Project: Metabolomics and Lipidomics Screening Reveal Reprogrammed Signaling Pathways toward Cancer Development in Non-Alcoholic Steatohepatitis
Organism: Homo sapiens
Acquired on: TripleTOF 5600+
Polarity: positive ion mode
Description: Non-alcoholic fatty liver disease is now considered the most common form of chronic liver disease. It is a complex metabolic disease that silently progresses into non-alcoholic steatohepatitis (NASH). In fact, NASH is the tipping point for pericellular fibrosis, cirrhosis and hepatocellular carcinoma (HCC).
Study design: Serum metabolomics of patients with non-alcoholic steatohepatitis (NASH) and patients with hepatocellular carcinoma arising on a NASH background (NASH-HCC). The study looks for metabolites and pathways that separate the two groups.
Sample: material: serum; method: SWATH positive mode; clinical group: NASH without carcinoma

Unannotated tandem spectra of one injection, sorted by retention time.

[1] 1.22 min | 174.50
66.0195[71]
68.9825[230]
69.0701[63]
77.0393[71]
83.0369[63]
86.9947[70]
90.9769[999]
93.0666[63]
110.0095[202]
119.0869[56]
127.0223[219]
128.0231[97]
128.0641[57]
129.0353[99]
149.0227[255]
155.0815[77]
156.0774[70]
161.0978[69]
163.0393[128]
169.0972[83]
170.0971[79]
171.0913[85]

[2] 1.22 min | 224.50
90.9769[999]
106.9517[55]
149.0233[114]
158.9648[508]
164.9202[111]
174.9388[44]
177.0583[104]
205.1581[217]
219.1736[62]
220.1820[62]

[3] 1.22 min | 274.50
80.9477[54]
90.9761[999]
149.0232[661]
150.0252[60]
158.9636[813]
164.9205[180]
191.0766[175]
216.9216[43]
226.9504[711]
227.9525[42]
232.9064[42]

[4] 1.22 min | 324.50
90.9754[299]
106.9503[97]
158.9638[80]
164.9201[309]
174.9380[150]
176.9673[45]
177.0614[234]
180.8943[42]
191.0772[999]
192.0790[110]
197.9288[64]
204.9577[195]
207.0522[95]
216.9199[60]
226.9516[149]
232.9066[93]
242.9262[300]
272.9467[403]
273.9451[90]
274.9457[73]
300.8961[47]
301.1407[237]

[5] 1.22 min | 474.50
90.9765[106]
158.9637[382]
191.0769[81]
216.9225[83]
226.9500[999]
227.9541[73]
272.9435[76]
294.9373[57]
327.0497[58]
341.0178[55]
352.8969[56]
362.9236[338]
408.9176[58]
420.8831[61]
430.9103[228]
445.1201[53]

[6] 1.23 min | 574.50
90.9769[50]
158.9644[203]
191.0773[48]
216.9232[63]
226.9519[999]
227.9561[60]
232.9045[47]
242.9261[129]
294.9404[91]
300.8953[41]
327.0552[60]
352.8998[55]
362.9278[410]
363.9328[47]
378.9029[64]
420.8868[106]
430.9136[444]
431.9181[83]
436.8689[41]
446.8899[85]
498.9017[108]
566.8885[184]

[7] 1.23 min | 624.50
158.9654[201]
216.9235[88]
226.9522[999]
227.9568[98]
242.9268[180]
272.9465[64]
294.9422[77]
352.9005[76]
355.0697[65]
362.9280[583]
378.9055[79]
408.9229[68]
420.8857[86]
430.9164[537]
431.9179[59]
446.8897[78]
488.8716[86]
498.9038[327]
504.8540[58]
556.8577[57]
566.8934[179]
610.1904[58]

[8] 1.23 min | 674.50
158.9640[170]
216.9227[145]
226.9512[999]
242.9255[341]
272.9452[102]
327.0517[124]
352.8978[170]
362.9264[419]
378.8997[150]
408.9196[157]
420.8862[288]
422.8800[112]
430.9142[561]
446.8883[155]
488.8725[122]
498.8983[171]
514.8698[97]
556.8597[210]
558.8541[83]
566.8872[170]
624.8464[125]
634.8714[138]

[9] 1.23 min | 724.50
158.9640[153]
226.9506[911]
242.9256[220]
294.9380[134]
327.0519[81]
362.9270[676]
378.9002[116]
408.9168[82]
430.9129[999]
431.9185[111]
436.8617[75]
446.8873[144]
498.9010[312]
566.8885[545]
567.8930[73]
572.8353[95]
582.8651[95]
634.8741[241]
702.8641[468]
703.8598[81]
708.8101[81]
718.8396[110]

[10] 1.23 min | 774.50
158.9642[124]
226.9522[999]
242.9261[198]
352.8998[145]
362.9277[659]
378.9023[113]
420.8860[200]
430.9140[850]
446.8868[122]
488.8739[139]
498.9023[460]
556.8569[149]
566.8884[388]
572.8401[104]
624.8466[227]
634.8783[502]
650.8454[106]
692.8359[185]
702.8664[315]
760.8250[260]
762.8248[133]
770.8511[554]

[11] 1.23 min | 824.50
158.9649[146]
226.9523[892]
242.9254[230]
294.9402[131]
352.8983[136]
362.9277[681]
408.9192[128]
420.8864[186]
430.9154[999]
431.9155[118]
488.8719[120]
498.9037[361]
556.8603[185]
566.8914[653]
624.8445[143]
634.8802[320]
692.8334[252]
694.8346[124]
702.8665[660]
703.8630[141]
760.8205[152]
770.8559[344]

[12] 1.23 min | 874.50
158.9650[158]
226.9529[999]
242.9265[272]
362.9283[376]
378.9002[128]
420.8878[143]
430.9168[530]
446.8899[161]
488.8755[150]
498.9033[206]
556.8607[174]
566.8907[218]
624.8522[206]
634.8763[233]
692.8333[180]
702.8628[236]
718.8455[151]
760.8289[250]
770.8513[143]
838.8325[179]
854.8179[260]
872.8323[158]

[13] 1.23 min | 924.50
158.9644[135]
226.9520[999]
242.9252[291]
362.9270[440]
378.8984[116]
430.9137[592]
446.8862[114]
498.9032[379]
566.8901[371]
634.8759[387]
692.8297[119]
702.8638[409]
770.8541[574]
771.8483[109]
776.7901[137]
838.8367[365]
901.8066[143]
906.8248[706]
907.8320[145]
912.7753[221]
914.8060[181]
922.7909[124]

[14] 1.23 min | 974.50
158.9626[174]
226.9510[999]
242.9252[364]
362.9251[394]
430.9119[627]
498.8972[250]
566.8868[328]
634.8696[205]
692.8329[238]
702.8637[490]
760.8209[155]
770.8447[276]
828.7993[193]
838.8395[479]
896.7977[151]
906.8231[232]
952.8123[273]
958.7796[145]
964.7863[446]
969.7904[236]
970.7667[213]
972.7601[198]

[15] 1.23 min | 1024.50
158.9630[145]
226.9496[999]
242.9247[343]
362.9241[342]
430.9139[430]
498.8996[192]
566.8935[180]
634.8749[201]
702.8545[226]
760.8099[153]
770.8578[260]
838.8383[272]
896.7892[163]
906.8246[385]
974.8111[205]
1002.7628[121]
1003.7960[188]
1008.8026[288]
1011.7880[159]
1012.7763[124]
1016.7861[188]
1020.7789[153]

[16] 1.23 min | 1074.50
158.9644[148]
226.9522[999]
242.9257[480]
362.9256[321]
430.9127[368]
896.7976[147]
1032.7705[181]
1050.7874[338]
1051.7893[191]
1052.7731[149]
1056.7665[237]
1058.7961[331]
1061.7684[240]
1065.7836[239]
1066.7693[258]
1067.2614[141]
1067.7711[243]
1068.7594[243]
1069.7565[165]
1070.7626[226]
1071.7786[380]
1072.7706[282]

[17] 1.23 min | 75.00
53.0014[196]
53.0392[63]
55.0559[61]
56.0526[58]
58.0301[43]
59.0497[999]
60.0509[83]
61.0279[132]
65.0393[129]
69.0443[87]
70.0679[45]

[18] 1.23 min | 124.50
55.0539[128]
56.0498[152]
58.0651[147]
59.0489[321]
64.0148[218]
65.0380[170]
68.9813[220]
69.0688[103]
70.0649[462]
72.0796[164]
73.0647[119]
77.0387[141]
79.0525[135]
80.9466[207]
81.0302[115]
84.0801[999]
90.9758[400]
91.0541[180]
110.0095[200]
116.0692[97]
118.0834[199]
121.0261[120]

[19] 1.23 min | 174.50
55.0535[47]
68.9816[137]
80.9467[63]
90.9760[999]
91.0560[40]
93.0568[86]
105.0309[63]
110.0093[146]
127.0229[94]
128.0553[46]
149.0229[65]
157.0844[63]
158.9616[83]
163.0378[49]
168.0555[47]
169.0941[76]
171.1010[46]

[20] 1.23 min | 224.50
80.9471[118]
90.9759[999]
106.9495[41]
149.0215[53]
158.9639[300]
164.9179[70]
177.0592[47]
205.1590[68]

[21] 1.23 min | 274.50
80.9469[152]
82.9447[44]
90.9757[999]
149.0233[530]
150.0273[58]
158.9624[770]
164.9214[142]
191.0762[148]
216.9219[119]
218.9177[49]
226.9495[622]

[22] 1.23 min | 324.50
80.9484[122]
90.9772[280]
106.9511[147]
158.9626[133]
164.9220[314]
174.9395[131]
177.0601[316]
191.0775[999]
192.0800[105]
204.9570[191]
207.0517[76]
216.9235[151]
226.9533[245]
232.9057[101]
242.9287[262]
262.9187[64]
272.9458[309]
273.9456[72]
274.9455[70]
301.1429[288]
302.1514[58]
306.9768[61]

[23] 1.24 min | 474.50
90.9760[112]
158.9633[401]
191.0767[102]
216.9220[249]
218.9195[81]
226.9498[999]
227.9544[105]
272.9447[56]
294.9355[59]
327.0510[46]
352.8962[128]
354.8946[43]
362.9252[302]
420.8831[111]
430.9123[194]

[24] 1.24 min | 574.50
90.9763[58]
158.9648[245]
216.9232[188]
218.9208[81]
226.9519[999]
227.9568[76]
232.9006[57]
242.9256[133]
294.9419[98]
352.8999[139]
354.8961[55]
362.9272[374]
420.8864[216]
422.8833[84]
430.9133[389]
431.9178[62]
436.8647[58]
446.8864[69]
488.8716[52]
498.9019[97]
556.8618[83]
566.8895[143]

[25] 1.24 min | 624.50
158.9653[225]
216.9235[253]
218.9211[96]
226.9527[999]
227.9568[99]
232.8997[69]
242.9273[183]
294.9415[77]
352.8992[228]
354.8968[78]
362.9288[506]
378.9043[74]
410.8573[71]
420.8880[250]
422.8853[89]
430.9160[440]
488.8755[169]
490.8730[70]
498.9041[263]
504.8569[66]
556.8616[93]
566.8890[147]

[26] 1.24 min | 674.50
158.9643[173]
216.9225[273]
218.9200[103]
226.9509[999]
227.9549[103]
242.9258[183]
352.8981[295]
354.8955[115]
362.9261[322]
410.8566[112]
412.8514[82]
420.8849[465]
422.8807[177]
430.9131[378]
488.8698[178]
498.8981[119]
546.8285[113]
548.8249[87]
556.8586[295]
558.8563[116]
566.8878[108]
624.8468[157]

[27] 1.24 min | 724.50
158.9635[154]
216.9231[131]
226.9505[999]
242.9257[234]
294.9394[91]
352.8982[126]
362.9266[527]
410.8561[110]
420.8835[168]
430.9141[699]
431.9186[109]
446.8872[114]
488.8736[86]
498.9033[205]
546.8287[98]
556.8584[85]
566.8881[403]
614.8228[114]
624.8414[92]
634.8821[166]
682.8101[107]
702.8648[343]

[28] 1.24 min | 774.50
158.9646[164]
216.9234[188]
226.9517[999]
242.9264[208]
352.8985[294]
362.9268[558]
420.8849[416]
422.8817[163]
430.9137[700]
488.8743[288]
498.9015[363]
556.8589[280]
566.8889[259]
624.8481[351]
626.8453[161]
634.8763[362]
692.8351[288]
702.8619[225]
750.7936[186]
760.8184[428]
762.8203[199]
770.8481[364]

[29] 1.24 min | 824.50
158.9656[166]
226.9528[999]
242.9269[220]
352.9008[199]
362.9297[473]
420.8880[370]
422.8831[146]
430.9165[713]
488.8769[168]
498.9048[224]
556.8623[250]
566.8905[315]
624.8519[203]
634.8799[182]
682.8104[197]
692.8387[354]
694.8297[145]
702.8680[388]
760.8244[198]
770.8514[180]
818.7844[195]
820.7763[161]

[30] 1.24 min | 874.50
158.9645[187]
216.9239[105]
226.9522[999]
242.9257[244]
352.8995[140]
362.9281[271]
420.8870[222]
430.9140[316]
488.8763[119]
498.9073[126]
556.8625[162]
614.8155[126]
624.8501[197]
682.8051[141]
692.8356[191]
702.8574[109]
750.7889[186]
752.7920[123]
760.8255[294]
762.8195[109]
828.8004[136]
854.8044[104]

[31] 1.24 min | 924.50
158.9635[170]
226.9506[999]
242.9250[279]
362.9243[306]
420.8879[116]
430.9130[388]
498.8980[186]
566.8854[149]
634.8722[180]
692.8293[128]
702.8625[177]
770.8473[245]
838.8326[133]
896.7991[90]
901.8074[135]
902.7570[129]
904.7635[140]
906.8266[321]
907.8279[91]
912.7687[131]
914.7844[112]
922.7690[107]

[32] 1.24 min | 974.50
158.9631[166]
226.9501[999]
242.9245[287]
362.9256[238]
420.8838[130]
430.9143[288]
566.8856[139]
624.8394[122]
692.8320[185]
702.8533[157]
760.8169[170]
828.8107[155]
838.8348[127]
896.7937[118]
954.7709[239]
956.7522[211]
959.7603[117]
960.7457[125]
964.7770[351]
965.7678[171]
966.7802[202]
969.7859[132]

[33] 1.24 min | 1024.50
158.9644[162]
226.9521[999]
242.9262[320]
362.9282[223]
420.8826[107]
430.9142[217]
624.8459[115]
692.8331[103]
750.7899[89]
760.8199[115]
828.8079[88]
896.7925[149]
906.8220[100]
1002.7366[159]
1004.7065[124]
1006.7583[125]
1008.7781[110]
1012.7333[164]
1014.7245[134]
1016.7292[113]
1018.7215[98]
1022.7319[287]

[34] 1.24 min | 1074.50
158.9655[167]
226.9529[999]
242.9261[295]
362.9290[176]
430.9142[173]
964.7850[157]
1052.7238[226]
1053.7255[152]
1056.7323[164]
1057.7306[181]
1058.7461[194]
1060.7168[133]
1061.7411[178]
1062.7440[218]
1063.7682[150]
1064.7377[179]
1065.7272[126]
1066.7616[205]
1067.7599[159]
1070.7208[192]
1071.7734[153]
1072.7303[185]

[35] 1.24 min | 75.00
53.0019[141]
53.0160[49]
53.0393[49]
55.0524[54]
59.0481[999]
60.0487[66]
61.0271[170]
65.0364[59]
69.0443[141]
70.0639[49]

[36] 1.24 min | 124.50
55.0558[115]
56.0498[154]
58.0647[96]
59.0497[227]
64.0161[184]
65.0384[190]
67.0546[78]
68.9829[198]
69.0714[67]
70.0657[366]
77.0402[100]
79.0554[93]
80.9486[343]
81.0322[86]
82.9456[113]
84.0812[999]
90.9770[419]
91.0550[91]
109.0107[69]
110.0100[80]
116.0699[92]
121.0301[110]

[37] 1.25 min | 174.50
55.0556[41]
68.9814[135]
80.9468[186]
82.9443[128]
90.9760[999]
105.0328[55]
110.0085[130]
115.0555[54]
117.0601[44]
127.0229[101]
129.0677[44]
141.0681[65]
149.0231[113]
155.0764[67]
157.0861[50]
158.9649[75]
161.0999[44]
163.0367[79]
164.9209[49]
169.0929[94]
170.0965[79]
171.0995[82]

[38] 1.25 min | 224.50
80.9479[290]
82.9450[102]
90.9762[999]
149.0235[49]
158.9640[401]
164.9205[68]
177.0610[54]
191.0752[71]
205.1572[89]

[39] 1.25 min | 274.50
80.9484[472]
82.9453[132]
90.9769[999]
96.9224[45]
148.9371[47]
149.0246[474]
150.0240[70]
158.9653[937]
164.9220[219]
191.0799[213]
206.8947[69]
208.8921[40]
216.9238[467]
218.9202[184]
222.8799[43]
226.9531[798]
227.9578[41]
232.9032[78]

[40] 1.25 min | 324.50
80.9488[444]
82.9455[204]
90.9771[364]
96.9222[82]
106.9507[97]
158.9673[165]
164.9222[381]
174.9379[118]
177.0625[263]
191.0775[999]
206.8951[155]
208.8906[97]
216.9238[830]
218.9208[252]
226.9515[281]
232.8995[146]
242.9224[202]
272.9483[196]
301.1436[556]
302.1458[116]
306.9748[148]
309.2049[83]

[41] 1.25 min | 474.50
80.9479[66]
90.9766[138]
158.9648[435]
191.0779[103]
216.9234[596]
218.9209[221]
226.9518[999]
227.9546[98]
232.8995[65]
272.9442[44]
327.0529[52]
342.8726[73]
344.8672[45]
352.8987[237]
354.8971[92]
362.9275[281]
410.8570[97]
412.8566[67]
420.8868[164]
422.8852[72]
430.9145[168]
467.0946[47]

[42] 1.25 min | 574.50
90.9756[66]
158.9636[265]
191.0768[65]
216.9231[382]
218.9201[142]
226.9512[999]
227.9557[246]
232.8979[106]
242.9261[103]
294.9403[64]
327.0526[51]
352.8988[230]
354.8964[92]
362.9283[253]
410.8569[65]
420.8869[252]
422.8854[110]
430.9150[284]
436.8624[54]
488.8728[64]
556.8627[88]
566.8899[83]

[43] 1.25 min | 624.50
158.9648[206]
216.9233[402]
218.9208[156]
226.9516[999]
232.8992[88]
242.9260[101]
342.8697[81]
352.8987[265]
354.8953[90]
362.9268[235]
410.8572[158]
412.8539[106]
420.8849[251]
422.8823[86]
430.9132[194]
478.8441[89]
480.8412[74]
488.8709[170]
498.8998[132]
556.8587[85]
614.8184[102]
616.8131[72]

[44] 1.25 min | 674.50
158.9654[202]
216.9230[426]
218.9207[184]
226.9523[999]
242.9261[150]
342.8709[122]
352.8993[354]
354.8978[125]
362.9303[189]
402.8267[107]
410.8581[264]
412.8549[202]
420.8872[449]
422.8853[185]
430.9151[235]
488.8746[142]
538.8012[109]
546.8317[211]
548.8291[133]
556.8607[250]
558.8619[113]
614.8212[132]

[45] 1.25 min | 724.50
158.9651[170]
216.9235[316]
218.9207[109]
226.9528[999]
242.9260[150]
352.8997[210]
362.9288[260]
400.8292[114]
402.8254[108]
410.8572[250]
412.8532[114]
420.8865[209]
430.9155[325]
478.8459[133]
546.8304[139]
566.8900[177]
604.7949[110]
606.7893[119]
614.8212[181]
672.7794[106]
682.8084[144]
702.8638[129]

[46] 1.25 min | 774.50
158.9659[161]
216.9245[302]
226.9533[999]
242.9273[162]
352.9002[305]
362.9305[285]
410.8602[188]
420.8882[382]
422.8850[139]
430.9166[267]
488.8790[210]
498.9061[137]
546.8323[141]
556.8618[179]
614.8257[183]
616.8231[137]
624.8525[241]
682.8115[155]
692.8330[153]
750.7978[240]
752.7966[180]
760.8258[259]

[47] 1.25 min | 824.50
158.9640[167]
216.9225[252]
226.9514[999]
242.9255[158]
352.8996[176]
362.9287[222]
410.8537[168]
412.8546[157]
420.8851[318]
430.9156[258]
546.8338[167]
556.8611[168]
672.7754[178]
674.7722[148]
682.8056[243]
684.8010[174]
692.8352[216]
800.7210[138]
808.7484[193]
810.7481[175]
818.7842[243]
820.7750[155]

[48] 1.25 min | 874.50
158.9657[191]
216.9250[214]
226.9533[999]
242.9277[183]
352.9022[127]
362.9298[156]
410.8583[114]
420.8899[173]
430.9177[146]
614.8185[115]
624.8472[117]
682.8022[115]
692.8348[102]
740.7684[162]
742.7618[121]
750.7938[175]
752.7861[99]
760.8267[128]
856.7310[107]
858.6864[119]
866.7186[134]
868.7147[188]

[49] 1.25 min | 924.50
158.9641[162]
216.9220[204]
226.9509[999]
232.8969[77]
242.9253[217]
362.9255[149]
420.8831[82]
430.9120[116]
674.7721[82]
790.6848[88]
800.7202[101]
808.7477[102]
810.7432[93]
902.7287[123]
904.7180[80]
906.7197[112]
910.7297[80]
911.7368[89]
912.7397[75]
916.6462[99]
916.7284[84]
920.7408[82]

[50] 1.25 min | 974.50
158.9657[176]
216.9255[209]
226.9535[999]
242.9276[262]
327.0537[91]
362.9295[128]
420.8849[108]
430.9154[137]
692.8326[82]
818.7902[98]
950.7249[87]
952.7087[115]
954.7565[270]
955.7535[91]
956.7505[198]
958.7266[103]
960.7233[144]
962.6639[82]
964.7570[109]
966.6832[104]
969.7031[89]
970.7054[117]

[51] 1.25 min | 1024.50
158.9652[183]
216.9248[180]
226.9538[999]
242.9274[249]
362.9293[116]
1002.6956[226]
1003.6989[138]
1004.6835[213]
1006.6804[153]
1007.6860[124]
1008.6965[162]
1009.7027[141]
1010.6514[159]
1012.7134[262]
1013.7128[194]
1014.7202[205]
1015.7013[117]
1016.6978[135]
1018.7303[164]
1019.7155[121]
1020.6938[167]
1022.7279[155]

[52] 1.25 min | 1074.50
158.9658[173]
216.9246[164]
226.9534[999]
242.9277[281]
1050.6884[166]
1051.6774[138]
1052.6527[312]
1053.6927[153]
1055.6829[135]
1056.6693[249]
1058.6591[130]
1060.6622[253]
1062.6396[236]
1063.6617[153]
1064.6541[238]
1065.6820[143]
1066.6479[170]
1067.6652[184]
1068.6663[133]
1070.6689[189]
1071.6619[155]
1072.6633[310]

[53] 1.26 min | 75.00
53.0026[193]
53.0195[40]
53.0397[45]
55.0572[119]
56.0513[41]
58.0354[46]
59.0498[999]
60.0499[58]
61.0311[168]
62.0262[87]
64.0168[49]
65.0407[90]
67.0220[50]
67.0560[50]
69.0460[97]
70.0657[72]
72.0789[84]

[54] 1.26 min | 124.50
55.0545[76]
56.0491[178]
59.0506[224]
64.0168[341]
65.0388[88]
67.0555[64]
68.9830[120]
70.0664[343]
72.0801[75]
77.0399[64]
79.0544[69]
80.9485[883]
81.0314[99]
82.9462[231]
84.0821[999]
85.0839[151]
90.9770[549]
91.0538[79]
110.0104[102]
116.0721[95]
118.0868[55]
121.0302[73]

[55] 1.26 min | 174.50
66.0193[56]
68.9832[94]
69.0697[42]
80.9481[505]
82.9452[268]
86.9929[61]
90.9773[999]
91.0542[46]
110.0082[78]
110.0717[41]
127.0259[75]
129.0342[53]
149.0238[95]
155.0705[44]
157.0843[85]
158.9630[66]
164.9183[51]
168.0774[40]
169.0936[101]
170.0950[43]
171.1001[89]

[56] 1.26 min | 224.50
80.9485[712]
82.9457[222]
90.9774[999]
96.9233[66]
149.0231[60]
158.9646[414]
164.9186[72]
177.0596[85]
191.0772[79]
205.1591[79]

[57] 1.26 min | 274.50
80.9484[984]
82.9457[369]
90.9773[999]
96.9225[93]
138.9074[56]
148.9360[67]
149.0248[555]
150.0182[132]
158.9653[788]
164.9237[234]
177.0656[48]
191.0779[277]
205.0899[47]
206.8970[159]
208.8920[143]
216.9242[693]
218.9219[283]
222.8757[51]
226.9531[862]
232.9028[102]
239.1626[42]
263.0159[54]

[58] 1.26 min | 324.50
80.9484[874]
82.9457[305]
90.9776[430]
96.9228[108]
106.9511[69]
158.9635[161]
164.9214[175]
177.0606[192]
191.0774[808]
192.0812[68]
206.8938[176]
207.0523[53]
208.8924[132]
216.9229[999]
218.9194[315]
226.9533[213]
232.8995[114]
242.9255[80]
272.9447[80]
301.1430[291]
302.1465[65]
306.9790[61]

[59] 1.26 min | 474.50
80.9481[134]
90.9771[170]
158.9656[478]
191.0784[143]
206.8958[131]
208.8921[101]
216.9238[978]
218.9212[385]
226.9528[999]
232.9002[131]
342.8731[134]
344.8689[95]
352.9002[251]
354.8979[116]
362.9294[180]
400.8300[86]
402.8266[73]
410.8596[150]
412.8559[95]
420.8889[152]
422.8852[72]
430.9160[95]

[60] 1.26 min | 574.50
90.9763[93]
158.9648[268]
191.0775[93]
206.8945[104]
216.9231[679]
218.9204[274]
226.9523[999]
232.8988[159]
242.9267[120]
266.8516[74]
342.8699[77]
352.9000[247]
354.8994[88]
362.9292[174]
390.7999[79]
392.7993[97]
400.8297[100]
402.8250[105]
410.8570[100]
420.8871[278]
422.8831[98]
430.9171[212]
